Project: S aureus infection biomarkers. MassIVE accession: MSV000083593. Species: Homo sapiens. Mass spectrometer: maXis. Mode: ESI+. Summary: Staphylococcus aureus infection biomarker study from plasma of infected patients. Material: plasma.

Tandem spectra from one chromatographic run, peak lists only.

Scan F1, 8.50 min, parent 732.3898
114.0380 2
144.0441 7
160.0425 19
184.0724 100
185.0762 4
186.0537 8
287.0475 6
313.2713 10
314.2775 3
317.1116 2
384.1013 4
402.1114 14
403.1152 4
555.3394 4

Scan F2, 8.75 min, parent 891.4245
87.0433 5
102.0905 5
121.0355 5
133.1055 7
147.0453 18
147.0801 6
165.0574 10
184.0730 19
188.1416 5
191.0727 18
195.0482 6
235.0969 8
267.9986 8
283.9980 10
299.0509 8
299.1358 5
349.1762 6
506.3614 7
627.5330 11
628.5493 6
629.5496 6
891.4286 100

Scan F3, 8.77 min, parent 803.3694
146.9813 2
147.0449 4
184.0725 100
185.0759 10
191.0747 3
504.3423 3
803.3719 36

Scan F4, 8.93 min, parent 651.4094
109.0978 7
145.0999 5
184.0706 22
189.0064 6
279.2287 6
295.2452 6
326.1790 5
371.1639 5
373.1595 6
523.2703 5
595.3389 7
649.3895 27
651.4091 100

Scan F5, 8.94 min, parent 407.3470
104.1062 3
124.9983 9
184.0728 100
185.0754 5
262.2549 13
263.2578 3
264.2671 29
265.2723 7

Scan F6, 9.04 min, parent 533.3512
145.0976 5
249.0693 4
282.2789 9
305.1279 17
306.1369 5
307.1003 7
361.1909 100
362.1914 35
363.1683 10
417.2580 31
418.2542 13
473.3186 11
474.2997 4
495.3082 15

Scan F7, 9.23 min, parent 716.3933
90.0615 4
114.0345 5
124.9965 4
144.0429 4
160.0421 31
161.0457 4
184.0730 100
203.0869 5
213.0683 6
214.0681 5
217.0643 11
229.0455 4
231.0774 4
232.0624 5
241.0514 7
259.0536 7
291.0981 19
303.0404 4
372.1075 4
418.1048 5
419.1032 5
450.1277 5

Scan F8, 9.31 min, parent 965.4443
103.0173 2
121.0371 2
145.0665 2
147.0464 8
147.0708 2
184.0736 3
191.0706 5
192.0724 2
225.0410 2
235.1000 4
239.0821 2
241.0835 2
283.1786 3
299.0610 1
306.9866 1
355.0675 2
398.0547 1
965.4456 100

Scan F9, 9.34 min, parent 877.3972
133.0857 4
145.0689 4
147.0467 7
149.0488 3
167.0532 2
184.0718 67
185.0785 3
186.0748 2
189.0934 1
190.0962 2
191.0701 4
192.0758 3
236.1004 1
249.0746 1
268.0052 4
283.9994 2
299.0581 2
305.9818 3
454.2561 2
577.5214 2
874.6674 2
877.3917 100

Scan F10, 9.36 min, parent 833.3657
147.0470 2
184.0722 100
185.0748 5
833.3603 23

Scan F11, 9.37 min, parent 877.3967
89.0607 4
133.0855 3
147.0450 12
149.0439 2
165.0559 3
177.1144 4
184.0295 2
184.0723 100
185.0763 4
189.0914 2
195.0485 4
210.1138 3
221.0675 2
225.0419 5
268.0010 3
284.0019 6
285.0031 3
303.9821 3
305.9781 2
603.5438 2
875.5961 2
877.3885 39

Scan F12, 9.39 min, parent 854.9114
133.0793 4
145.0683 4
147.0471 25
177.1163 5
184.0724 100
185.0728 4
189.0930 5
191.0717 12
225.0410 5
226.0482 4
227.0207 5
227.1222 4
235.0927 5
283.1761 4
299.0658 9
305.9822 6
355.0642 8
359.0309 5
504.3443 5
569.3171 5
576.5783 4
854.9085 11

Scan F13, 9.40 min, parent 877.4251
133.0839 5
145.0677 3
147.0453 14
177.1164 4
184.0727 100
185.0770 6
189.0915 3
191.0730 6
195.0540 2
217.1100 2
283.9978 5
285.0166 3
299.0655 2
301.0600 2
355.0727 3
463.2547 3
874.6501 2

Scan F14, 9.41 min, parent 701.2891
184.0740 26
225.0450 5
233.1197 3
299.0662 6
701.2833 100

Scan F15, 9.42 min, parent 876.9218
133.0846 2
145.0671 4
147.0461 12
148.0523 3
175.0965 2
177.1113 2
184.0733 100
185.0808 7
191.0735 2
225.0419 2
268.0026 2
284.0044 2
299.0588 2
355.0659 2
419.2168 2
613.3412 3
657.3601 2
809.5814 2
833.4913 2
876.9133 8

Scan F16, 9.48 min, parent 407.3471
82.0652 4
86.0985 3
124.9976 9
184.0726 100
185.0741 11
262.2540 12
264.2668 35
265.2694 7

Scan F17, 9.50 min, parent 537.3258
147.1158 4
251.0467 6
253.0426 78
254.0465 11
282.2791 38
283.2794 5
284.2891 6
299.3133 5
307.1072 6
309.1041 83
310.1082 15
311.1100 4
328.1187 4
363.1752 3
365.1673 100
366.1696 24
367.1732 5
383.1760 6
421.2315 11
477.2884 4
497.2862 4
499.2753 18

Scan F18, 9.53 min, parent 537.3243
253.0430 80
254.0441 9
256.2604 6
264.2644 7
271.0532 16
281.2966 10
282.2781 72
283.2869 6
284.2861 4
299.3033 13
309.1039 100
310.1058 9
311.2946 4
327.1011 5
363.1732 11
365.1127 5
365.1668 84
366.1705 26
383.1796 4
421.2316 15
441.1950 6
499.2704 10

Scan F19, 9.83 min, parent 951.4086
145.0650 8
146.9832 9
147.0432 20
177.1138 5
184.0733 8
189.0918 9
191.0690 5
233.1157 3
235.0980 4
783.5625 5
951.4076 100

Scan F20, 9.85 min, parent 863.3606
133.0870 4
145.0643 3
147.0446 6
165.0616 3
184.0710 8
185.0727 3
189.0958 5
191.0656 5
264.2754 5
267.9931 3
283.9825 4
284.9947 3
355.0711 5
603.5603 3
605.5400 3
863.3576 100

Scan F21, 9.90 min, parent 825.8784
103.0229 5
133.0829 8
145.0739 7
147.0239 4
147.0454 13
148.0479 6
175.0959 4
184.0721 100
185.0733 9
189.0875 9
191.0716 5
193.0314 4
195.0472 5
225.0449 4
243.1195 4
299.0580 7
375.2101 4
393.2078 5
825.8758 13

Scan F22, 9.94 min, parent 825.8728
89.0581 5
145.0713 9
146.9879 5
147.0482 24
165.0576 6
177.1107 11
184.0730 100
185.0762 8
188.1013 5
189.0909 7
225.0464 9
287.1453 9
299.0656 5
331.1781 6
527.2911 5
825.8774 24

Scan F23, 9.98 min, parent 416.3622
121.0629 4
122.0719 6
123.0797 5
135.0810 4
150.0675 16
151.0752 100
152.0818 16
164.0823 4
191.1069 27
192.1131 2
205.1187 4
416.3672 17

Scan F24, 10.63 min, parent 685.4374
685.3300 4
685.4319 100
685.5500 6

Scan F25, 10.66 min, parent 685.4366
685.4346 100

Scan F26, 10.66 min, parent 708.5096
383.1411 5
439.1911 9
495.2626 95
496.2618 28
551.2604 5
551.3278 100
552.3336 38
553.3314 6
607.2691 5
607.3259 10
607.3901 52
608.3915 32
609.4078 14
639.5096 5
663.4503 45
664.4553 30
665.4665 5

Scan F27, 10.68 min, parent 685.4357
552.3239 1
685.4349 100

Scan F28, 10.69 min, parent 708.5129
439.1987 29
440.2072 7
495.1675 4
495.2672 93
496.1981 5
496.2666 26
497.2551 5
551.2507 7
551.3260 100
552.3306 43
553.3347 8
607.3875 76
608.3911 36
609.3898 5
639.4962 3
640.4998 3
663.3115 3
663.4554 48
664.4584 28
665.4564 4
670.7018 3

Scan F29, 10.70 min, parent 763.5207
101.0704 31
184.0725 100
185.0751 12
186.0814 4
760.5802 6
761.5880 4

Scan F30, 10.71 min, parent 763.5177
86.0968 3
101.0701 41
125.0055 4
129.9842 3
184.0251 3
184.0722 100
185.0745 17
186.0514 6
760.5925 4

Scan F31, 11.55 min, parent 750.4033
693.3575 4
695.3296 4
709.3079 8
709.3814 100
710.2510 3
710.3818 53
711.3000 12
711.3799 56
712.3744 12
713.3983 4
750.4000 4

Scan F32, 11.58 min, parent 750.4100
693.3325 2
693.3635 4
709.3840 100
710.2618 3
710.3831 41
711.2923 4
711.3786 41
712.3867 12
713.3906 3
